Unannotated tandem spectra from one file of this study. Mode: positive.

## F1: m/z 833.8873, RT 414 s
133.0870   100, 133.0888   60, 102.0694   44, 133.0906   31, 833.8843   23, 220.1539   22, 833.8798   20, 134.0915   19, 102.0678   15, 528.8652   15, 605.3740   15, 833.8935   15, 124.0837   15, 592.7189   15, 588.0460   15, 284.1875   14, 344.7271   14, 337.8840   14

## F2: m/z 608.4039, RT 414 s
133.0870   100, 133.0888   77, 103.0745   44, 102.0694   40, 327.9712   34, 302.2147   32, 495.3299   32, 177.1126   27, 226.1497   26, 117.0962   25, 465.3101   23, 221.1397   22, 323.7266   22, 371.8462   21, 293.2008   21, 301.7067   21, 425.7863   21, 604.1459   21

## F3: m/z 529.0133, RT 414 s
133.0870   100, 103.0761   73, 235.1588   67, 228.1503   61, 331.7223   61, 314.2017   60, 312.2021   49, 316.1965   49, 400.2575   46, 175.1161   46, 288.8605   45, 371.2339   44, 413.2637   43, 327.8882   43, 182.1234   42, 230.1598   42, 118.0832   42, 167.0943   42

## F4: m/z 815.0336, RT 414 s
102.0694   100, 117.0928   95, 133.0870   74, 109.0748   69, 101.0597   69, 133.0851   68, 133.0888   68, 359.7361   65, 115.0752   64, 130.0959   64, 366.9078   60, 129.0939   53, 177.1147   53, 109.0764   51, 175.1182   50, 124.0820   48, 646.4415   48, 279.1696   47

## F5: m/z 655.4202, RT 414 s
102.0678   100, 133.0870   85, 133.0888   69, 101.0597   59, 177.1126   58, 177.1147   54, 146.0950   53, 133.0906   51, 103.0761   43, 281.1905   43, 359.9009   40, 337.2249   39, 652.4338   39, 410.7682   38, 319.7046   38, 130.0959   38, 367.2348   37, 446.9678   35

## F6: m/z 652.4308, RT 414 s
102.0694   100, 133.0870   74, 133.0888   53, 175.1161   38, 146.0950   38, 133.0851   35, 177.1126   30, 101.0597   28, 338.7298   26, 319.2131   23, 353.2169   22, 368.9903   22, 177.1168   22, 420.2545   21, 103.0745   21, 372.2638   21, 288.8578   21, 333.9017   20

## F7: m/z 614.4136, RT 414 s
133.0870   100, 608.4105   82, 133.0888   65, 608.4066   60, 102.0694   50, 124.0837   49, 102.0710   37, 116.0826   30, 381.2447   28, 599.3276   26, 109.0781   26, 276.1677   25, 109.0847   25, 456.3139   23, 173.1206   23, 315.2222   23, 187.1133   23, 133.0906   23

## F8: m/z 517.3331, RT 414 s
133.0870   100, 177.1147   94, 177.1126   91, 337.2278   73, 240.1626   71, 353.2288   67, 485.8447   65, 240.1602   62, 303.8404   62, 263.1650   58, 429.7573   58, 171.1034   57, 235.1637   56, 285.1953   55, 228.1456   54, 155.0823   53, 191.1293   52, 160.1131   50

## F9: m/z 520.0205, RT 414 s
232.1467   100, 138.0974   87, 264.1786   85, 115.0769   67, 278.6945   67, 147.1072   66, 283.8466   64, 250.1758   63, 425.2810   59, 373.2523   57, 361.2483   54, 189.1312   53, 147.1034   51, 338.7182   50, 197.1312   48, 256.1827   47, 268.8531   47, 315.3877   46

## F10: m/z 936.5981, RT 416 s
133.0888   100, 102.0694   35, 102.0710   25, 146.0969   25, 109.0797   25, 195.1239   24, 129.0939   23, 133.0851   21, 133.0906   21, 144.0793   21, 133.0833   19, 189.1116   18, 146.0950   17, 135.1127   16, 507.8157   16, 187.1479   16, 103.0777   15, 147.1053   12

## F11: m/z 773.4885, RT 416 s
133.0888   100, 102.0694   53, 133.0870   50, 235.1588   28, 109.0781   27, 542.3381   23, 206.1333   19, 147.1015   19, 102.0710   18, 143.1116   18, 242.1627   18, 168.1090   18, 124.0820   17, 285.8629   17, 153.1011   17, 617.3968   17, 109.0764   16, 293.2008   16

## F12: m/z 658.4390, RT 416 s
133.0888   100, 109.0764   52, 102.0710   51, 177.1168   49, 658.4417   36, 177.1126   36, 652.1029   36, 101.0613   33, 392.9345   31, 289.8632   30, 477.8180   29, 124.0837   29, 658.4457   29, 177.1147   29, 129.0939   28, 652.4338   26, 133.0851   26, 387.9292   24

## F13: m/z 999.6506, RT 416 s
133.0870   100, 133.0888   100, 999.6596   44, 171.0930   30, 999.6546   30, 129.0921   26, 133.0906   24, 117.0928   23, 133.0851   22, 147.1015   22, 179.1309   19, 146.0950   17, 999.6646   16, 101.0978   16, 103.0761   16, 102.0678   15, 134.0915   15, 133.0833   14

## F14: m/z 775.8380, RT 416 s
133.0870   100, 102.0662   60, 745.0977   60, 101.0645   57, 124.0837   57, 671.1007   57, 775.8450   56, 95.0745   55, 124.0820   53, 309.7081   53, 769.4888   48, 109.0764   48, 102.0694   46, 320.2219   46, 775.8494   44, 761.3875   43, 177.1147   41, 514.8373   41

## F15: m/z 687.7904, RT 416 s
102.0694   100, 102.0678   86, 133.0888   85, 681.4567   77, 133.0870   71, 109.0781   65, 173.1185   56, 382.2574   50, 442.2994   50, 124.0820   47, 102.0710   46, 687.7953   41, 323.7238   37, 103.0761   37, 315.7105   35, 404.2542   35, 681.4525   35, 131.0711   34

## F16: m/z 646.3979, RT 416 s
643.7684   100, 133.0870   90, 133.0888   76, 644.7551   65, 643.4396   64, 644.7510   63, 639.4054   51, 643.1069   47, 643.1030   42, 637.4249   39, 103.0777   38, 630.8986   38, 637.1736   36, 133.0851   34, 644.7430   32, 644.7471   32, 124.0837   31, 620.8846   31

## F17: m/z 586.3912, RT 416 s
133.0888   100, 102.0678   90, 133.0870   53, 124.0820   40, 323.2094   38, 371.9894   38, 581.8887   38, 129.0939   34, 308.2026   32, 360.7408   32, 303.8487   29, 304.2069   29, 345.8811   28, 294.1947   28, 117.0928   28, 404.7595   27, 177.1126   27, 364.2490   27

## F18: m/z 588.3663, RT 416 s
326.1964   100, 322.8799   96, 187.1328   67, 586.3879   67, 558.3079   61, 235.1613   57, 101.0613   55, 203.1268   53, 586.7170   50, 557.0130   38, 578.3870   29, 564.5910   19, 445.2889   18, 582.8917   8

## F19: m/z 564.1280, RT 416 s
102.0694   100, 133.0888   95, 102.0678   94, 226.1521   80, 133.0870   78, 117.0928   61, 177.1084   61, 357.2378   56, 250.1708   56, 326.2021   56, 347.9797   56, 369.7314   54, 256.8154   53, 221.8194   52, 532.3196   52, 336.1868   52, 353.9866   52, 146.0969   50

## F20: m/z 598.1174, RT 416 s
133.0888   100, 177.1126   89, 133.0870   82, 371.2004   80, 290.9457   79, 584.0826   77, 292.1680   71, 320.1766   70, 320.2134   69, 233.1349   68, 271.1616   67, 270.1815   67, 299.8622   67, 317.1723   61, 247.8069   57, 122.0624   56, 356.1991   55, 491.2551   54

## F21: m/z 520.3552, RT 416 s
177.1147   100, 225.1409   63, 290.1700   60, 125.0839   58, 139.0555   50, 325.8597   50, 351.2447   45, 117.0894   44, 230.1406   43, 131.0892   42, 175.1203   40, 117.0911   38, 263.1701   38, 146.0950   36, 442.7948   36, 341.2240   35, 131.1073   35, 147.0995   33

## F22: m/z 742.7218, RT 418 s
133.0870   100, 133.0851   43, 124.0837   41, 133.0888   40, 397.2440   28, 102.0678   27, 226.1473   23, 146.0988   22, 393.7494   22, 333.2091   22, 263.1701   21, 245.1672   19, 280.8620   18, 736.2297   18, 168.1090   18, 449.0449   18, 740.7302   18, 516.3264   17

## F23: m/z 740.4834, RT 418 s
133.0888   100, 102.0694   61, 102.0678   56, 129.0921   43, 124.0820   37, 177.1147   34, 363.9143   31, 706.4579   30, 102.0662   29, 365.2479   28, 545.6884   28, 644.4020   28, 206.1355   27, 306.2084   26, 102.0710   26, 358.9183   26, 374.2543   26, 740.4850   26

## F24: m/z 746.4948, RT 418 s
133.0888   100, 133.0870   68, 153.1050   37, 102.0646   36, 133.0906   34, 124.0837   34, 117.0945   32, 101.0597   32, 691.9584   26, 746.4960   26, 521.8421   25, 505.6671   24, 139.0834   24, 379.2479   23, 403.2666   22, 124.0820   21, 404.2573   21, 336.2274   20

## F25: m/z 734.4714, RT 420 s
133.0870   100, 133.0888   97, 102.0678   50, 131.0910   49, 133.0906   47, 124.0820   46, 103.0761   44, 102.0694   38, 730.1408   29, 147.1015   26, 147.1034   22, 293.1981   19, 732.2089   19, 101.0597   19, 131.0711   18, 432.2835   17, 146.0931   17, 133.0851   17

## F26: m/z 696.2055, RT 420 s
694.4548   100, 133.0906   76, 671.3751   42, 213.1459   41, 368.9933   41, 563.6226   41, 272.1774   41, 219.1444   36, 295.6927   35, 293.6935   34, 363.2484   32, 533.0016   32, 396.2588   32, 455.8077   31, 351.2299   30, 131.0928   28, 127.0747   27, 109.0781   24

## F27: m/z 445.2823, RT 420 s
429.1220   100, 429.1187   86, 429.1253   28, 429.1155   22, 430.1210   21, 429.1286   16, 385.0958   16, 193.0523   15, 430.1276   15, 385.0927   15, 149.0263   13, 430.1177   12, 430.1243   8, 430.1309   8, 193.0545   7, 193.0479   5, 429.1449   5, 150.0311   5

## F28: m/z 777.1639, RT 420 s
133.0888   100, 102.0710   51, 102.0694   35, 774.1821   28, 124.0802   26, 124.0855   25, 109.0781   24, 119.0710   23, 177.1168   23, 264.1760   22, 102.0678   21, 367.2439   20, 616.9061   20, 774.8505   20, 623.0679   20, 103.0777   19, 131.0928   19, 115.0786   18

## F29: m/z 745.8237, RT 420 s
102.0694   100, 133.0870   98, 109.0764   89, 133.0888   67, 101.0629   65, 173.1164   49, 134.0915   48, 528.8470   48, 133.0906   47, 191.1271   43, 315.7190   43, 133.0851   41, 682.4264   41, 500.9979   38, 113.0617   38, 395.0172   38, 456.9690   38, 146.1008   37

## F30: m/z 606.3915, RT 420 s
133.0870   100, 102.0694   80, 133.0888   74, 124.0820   34, 177.1147   30, 102.0678   29, 177.1168   29, 101.0613   28, 102.0710   27, 133.0906   25, 359.2387   24, 177.1105   23, 190.1235   22, 298.8779   21, 103.0761   21, 168.1090   21, 287.6960   19, 117.0928   17

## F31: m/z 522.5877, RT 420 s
101.0613   100, 440.7919   70, 224.1343   49, 260.8501   49, 109.0797   47, 133.0888   46, 124.0837   46, 296.6881   43, 169.0836   42, 387.2323   42, 233.1639   41, 207.1305   41, 369.2332   41, 479.2803   41, 261.1743   40, 146.0950   39, 274.8562   39, 182.1255   38

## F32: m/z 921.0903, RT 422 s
919.1057   100, 919.1201   99, 133.0870   95, 129.0939   92, 102.0678   87, 133.0888   70, 160.1091   69, 103.0793   69, 103.0761   64, 918.6123   63, 101.0613   61, 101.0629   49, 918.6171   46, 103.0777   44, 302.6819   42, 109.0781   40, 177.1168   40, 919.1152   40

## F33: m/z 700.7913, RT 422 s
133.0888   100, 133.0906   56, 102.0662   55, 133.0870   35, 129.0921   35, 133.0851   30, 324.8905   29, 235.1564   26, 102.0678   24, 102.0694   24, 153.1050   24, 131.0729   24, 129.0939   21, 367.2379   20, 383.2560   20, 339.2331   19, 472.3174   18, 460.2991   18

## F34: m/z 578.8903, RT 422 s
133.0870   100, 102.0678   93, 101.0597   50, 133.0888   44, 385.2540   42, 303.1769   41, 173.1185   39, 324.7168   38, 244.8333   38, 354.2393   37, 377.2440   37, 295.2011   36, 394.2512   36, 314.9585   36, 310.7101   35, 309.8778   35, 374.7589   34, 312.2021   34

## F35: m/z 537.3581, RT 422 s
133.0870   100, 102.0678   37, 177.1168   36, 221.1397   35, 177.1147   34, 133.0906   33, 133.0888   33, 102.0662   31, 191.1315   26, 160.1091   26, 101.0613   25, 204.1370   22, 198.1353   22, 219.1444   21, 178.1172   19, 175.1161   18, 177.1126   17, 124.0820   16

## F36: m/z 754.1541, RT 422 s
133.0888   100, 133.0870   92, 102.0694   62, 102.0678   50, 177.1168   40, 103.0777   32, 133.0924   31, 133.0851   30, 752.1497   29, 752.4921   29, 109.0748   28, 752.1367   27, 299.8595   27, 367.2379   27, 752.4835   26, 465.3067   26, 124.0785   26, 124.0820   26

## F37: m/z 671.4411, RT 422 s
133.0870   100, 264.1760   39, 373.2553   38, 102.0694   35, 552.3571   27, 133.0888   24, 133.0851   23, 279.1828   21, 298.2035   21, 117.0911   21, 412.2845   21, 399.2623   21, 477.7904   21, 292.7112   20, 600.0590   20, 219.1234   19, 669.6932   19, 305.6860   19

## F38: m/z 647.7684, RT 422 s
102.0678   100, 133.0888   97, 647.7720   88, 647.7681   71, 133.0870   60, 642.7664   41, 147.1053   37, 101.0597   34, 102.0694   33, 103.0793   31, 133.0906   29, 109.0764   29, 177.1147   28, 177.1168   24, 377.9226   22, 101.0629   22, 124.0855   21, 129.0921   20

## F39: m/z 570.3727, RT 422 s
177.1126   100, 177.1147   91, 133.0888   81, 133.0870   65, 109.0764   52, 235.1564   51, 102.0694   51, 226.1521   46, 191.1293   45, 219.1398   43, 264.1760   42, 102.0678   41, 197.1290   41, 96.0663   37, 191.1315   36, 241.1555   36, 294.2001   36, 117.0928   35

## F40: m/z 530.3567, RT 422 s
197.1334   100, 381.2416   93, 133.0906   67, 309.7109   67, 133.0870   63, 243.8304   60, 133.0888   59, 297.6797   55, 131.0910   54, 101.0597   53, 102.0694   50, 109.0748   50, 354.8999   50, 127.0765   49, 298.8451   48, 357.2378   48, 254.8363   46, 362.9201   45

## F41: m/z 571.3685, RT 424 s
133.0870   100, 133.0888   56, 177.1147   50, 124.0820   35, 146.0950   35, 177.1126   25, 101.0613   19, 102.0678   17, 133.0851   15, 133.0906   15, 190.1213   15, 221.1397   15, 205.1362   15, 124.0749   14, 109.0764   14, 146.1008   13, 175.1203   13, 198.1176   13

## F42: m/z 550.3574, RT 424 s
133.0870   100, 133.0888   93, 177.1147   58, 133.0906   46, 168.1090   36, 133.0851   35, 124.0802   30, 147.1015   28, 124.0837   26, 323.2065   24, 131.0910   24, 177.1168   23, 191.1337   19, 293.1981   19, 147.1034   18, 248.1653   17, 270.1736   17, 153.1030   17

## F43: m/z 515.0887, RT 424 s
102.0694   100, 212.1343   78, 109.0764   69, 147.1034   64, 162.1109   58, 166.0948   54, 310.1922   52, 337.7242   45, 357.2348   45, 129.0921   44, 133.0851   43, 226.1521   43, 103.0761   42, 131.0910   42, 334.8698   42, 443.2904   41, 111.0743   40, 131.0711   40

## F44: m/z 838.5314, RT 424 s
133.0888   100, 133.0870   51, 102.0694   43, 133.0851   39, 102.0678   27, 109.0764   25, 103.0761   24, 177.1147   22, 109.0781   21, 117.0928   20, 286.6944   15, 134.0897   15, 131.0892   15, 147.1053   14, 124.0855   13, 190.1191   12, 109.0797   12, 443.2837   11

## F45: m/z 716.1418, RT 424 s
133.0870   100, 133.0888   88, 102.0694   53, 102.0678   48, 131.0910   26, 133.0851   25, 343.2323   25, 528.8506   24, 129.0939   23, 147.1053   23, 103.0777   19, 189.1160   19, 127.0783   18, 422.2816   17, 101.0597   17, 103.0793   17, 315.2137   17, 340.2380   17

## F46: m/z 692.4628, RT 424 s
133.0870   100, 692.4697   77, 109.0764   57, 103.0761   46, 101.0613   44, 441.3030   42, 686.4573   40, 177.1147   39, 692.4656   39, 395.7588   37, 124.0837   36, 133.0851   35, 133.0906   35, 323.2150   34, 373.7531   33, 117.0911   33, 245.8357   33, 133.0888   32

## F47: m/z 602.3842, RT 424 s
133.0851   100, 124.0802   95, 359.2207   86, 368.7505   80, 449.7518   72, 177.1168   67, 364.2459   66, 334.1877   64, 190.1235   59, 330.8795   55, 334.8987   55, 131.0674   53, 209.1093   52, 428.2779   51, 474.2701   50, 228.1527   48, 153.1050   47, 336.2071   46

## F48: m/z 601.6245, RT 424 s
173.0852   100, 327.0161   82, 203.7759   71, 348.9502   60, 331.0233   58, 357.9071   57, 385.2323   55, 223.1276   53, 289.1667   52, 332.7073   51, 228.1456   49, 582.3196   49, 281.8294   48, 287.8381   47, 341.8051   47, 146.0415   47, 370.8778   46, 339.9641   45

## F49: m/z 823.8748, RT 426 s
133.0870   100, 133.0888   83, 102.0678   78, 102.0694   71, 823.8752   56, 117.0911   46, 133.0851   46, 127.0765   40, 177.1147   38, 102.0662   36, 823.8661   36, 133.0906   34, 103.0761   32, 109.0781   32, 133.0924   31, 103.0745   29, 177.1168   29, 352.2257   29

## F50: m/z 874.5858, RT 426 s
133.0870   100, 868.2417   32, 748.4833   30, 504.2857   30, 100.1151   29, 133.0924   29, 134.0879   27, 692.1039   26, 129.0921   25, 146.0950   25, 177.1147   23, 133.0833   21, 133.0961   21, 177.1126   21, 133.0906   19, 134.0934   19, 868.5537   19, 103.0777   19

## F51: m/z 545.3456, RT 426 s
177.1147   100, 109.0764   84, 190.1213   70, 102.0678   63, 133.0870   61, 177.1126   60, 124.0820   56, 133.0888   54, 130.0905   47, 124.0837   43, 129.0939   43, 168.1090   43, 102.0694   41, 178.1151   40, 138.0993   40, 190.1257   39, 102.0614   38, 191.1315   38

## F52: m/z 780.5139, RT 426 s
133.0870   100, 133.0888   40, 102.0694   39, 780.5178   35, 117.0928   27, 129.0903   24, 103.0761   24, 109.0764   22, 780.5222   21, 116.0843   19, 133.0851   16, 109.0781   16, 101.0629   15, 409.9295   14, 440.2878   14, 129.0939   13, 146.0950   12, 146.0969   12

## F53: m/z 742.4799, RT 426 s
133.0888   100, 133.0870   96, 133.0906   43, 102.0678   38, 129.0921   29, 109.0764   28, 101.0613   20, 103.0761   20, 301.9510   19, 102.0662   18, 219.1421   17, 103.0777   17, 131.0729   17, 177.1126   17, 407.2814   17, 528.8289   15, 343.9031   15, 406.9721   15

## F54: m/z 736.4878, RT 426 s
133.0888   100, 124.0837   90, 102.0694   88, 736.4870   75, 129.0921   71, 133.0870   70, 133.0851   63, 124.0820   54, 147.1034   50, 133.0906   46, 533.6731   44, 124.0802   38, 588.0498   36, 433.7962   34, 489.6557   34, 730.4867   32, 724.1750   30, 109.0781   29

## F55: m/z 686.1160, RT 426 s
102.0694   100, 133.0870   87, 133.0888   75, 147.1053   41, 102.0678   34, 146.0950   31, 109.0764   28, 124.0820   28, 147.0957   25, 133.0906   25, 177.1168   23, 109.0797   23, 103.0761   22, 312.7105   18, 367.7347   16, 117.0911   16, 530.6656   16, 264.1760   16

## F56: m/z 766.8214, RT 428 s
102.0694   100, 133.0906   77, 102.0678   75, 133.0851   59, 133.0870   55, 109.0764   52, 177.1147   48, 146.0950   48, 133.0888   43, 115.0769   41, 765.1683   41, 766.8303   40, 101.0613   39, 759.8359   30, 117.0945   30, 109.0748   28, 285.0139   27, 720.4800   26

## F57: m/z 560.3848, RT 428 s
133.0870   100, 147.1034   52, 177.1147   42, 102.0678   39, 364.9037   39, 348.2097   36, 272.1696   34, 279.1934   32, 264.1812   30, 403.7745   30, 324.2187   29, 275.1366   28, 336.1781   28, 484.8211   27, 343.7390   26, 244.8333   26, 264.1863   26, 339.8767   26

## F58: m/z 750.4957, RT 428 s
750.4994   100, 124.0820   69, 133.0870   67, 133.0888   65, 750.4951   46, 745.4860   39, 750.4907   35, 102.0694   33, 102.0678   31, 133.0906   29, 476.3097   26, 117.0911   25, 744.8260   24, 264.1760   23, 103.0761   23, 397.9341   23, 102.0710   22, 133.0851   22

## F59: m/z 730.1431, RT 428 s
133.0870   100, 173.1164   34, 392.9282   33, 129.0921   33, 488.6526   32, 381.9330   31, 565.6729   31, 728.4892   30, 567.8549   30, 614.0520   30, 101.0613   29, 305.2110   28, 476.8203   28, 653.0758   28, 728.4764   27, 271.1876   27, 326.7018   27, 378.9217   26

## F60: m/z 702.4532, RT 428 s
133.0870   100, 102.0678   65, 133.0851   59, 102.0694   39, 279.1828   38, 124.0820   34, 133.0888   33, 124.0837   32, 338.2297   26, 354.2393   25, 131.0729   24, 177.1126   22, 102.0710   22, 383.9245   21, 393.2541   20, 323.2065   20, 221.1444   19, 412.9425   19

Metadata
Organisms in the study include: Penicillium atramentosum, Vibrio cholerae O1 biovar El Tor
Acquired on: timsTOF fleX
Study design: Raw timsTOF fleX data were converted to open formats (mzML, imzML) with the TIMSCONVERT workflow to preserve ion mobility data. Samples include extracts from Penicillium atramentosum and Vibrio cholerae, alongside a methanol solvent control.
Preparation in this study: LC-TIMS-MS/MS and MALDI-TIMS-qTOF imaging on a timsTOF fleX; samples at 1 mg/mL in methanol.
Method: timsTOF fleX
Data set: TIMSCONVERT Raw Data LC-TIMS-MS/MS MALDI-TIMS-qTOF-DD MAALDI-TIMS-qTOF-IMS
Keywords: timsconvert, penicillium, vibrio cholerae
